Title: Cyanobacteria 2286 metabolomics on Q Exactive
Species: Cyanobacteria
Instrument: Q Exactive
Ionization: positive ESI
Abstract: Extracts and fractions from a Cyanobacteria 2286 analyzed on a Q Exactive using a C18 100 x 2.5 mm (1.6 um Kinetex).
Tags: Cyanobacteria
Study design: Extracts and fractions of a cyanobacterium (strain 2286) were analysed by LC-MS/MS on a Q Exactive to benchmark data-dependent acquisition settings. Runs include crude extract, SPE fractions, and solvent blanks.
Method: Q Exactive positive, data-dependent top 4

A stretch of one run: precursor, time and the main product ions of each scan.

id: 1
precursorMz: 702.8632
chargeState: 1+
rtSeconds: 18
productMz: [90.9768, 158.9645, 226.9521, 294.9409, 362.9269, 430.9161]
abundance: [99, 58, 100, 7, 24, 4]

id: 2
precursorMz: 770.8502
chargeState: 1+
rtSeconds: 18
productMz: [56.9112, 90.9768, 91.8644, 91.8984, 111.0311, 158.9645, 226.9520, 226.9735, 294.9414, 344.2800, 362.9275, 384.8062, 430.9156, 729.9390]
abundance: [3, 94, 4, 4, 4, 69, 100, 6, 8, 5, 33, 4, 10, 5]

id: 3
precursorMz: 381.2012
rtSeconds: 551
productMz: [57.9207, 87.8821, 201.0524, 241.0821, 340.1687, 381.2025]
abundance: [5, 5, 6, 11, 11, 100]

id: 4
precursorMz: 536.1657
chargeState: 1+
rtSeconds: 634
productMz: [73.0477, 91.0575, 119.0974, 149.0455, 167.0557, 177.9024, 225.0423, 227.0231, 239.0964, 267.0020, 281.0538, 283.0324, 299.0621, 322.0792, 344.9786, 359.0293, 415.0399, 444.9826]
abundance: [6, 35, 4, 12, 45, 3, 5, 4, 8, 5, 13, 10, 100, 4, 8, 8, 10, 3]
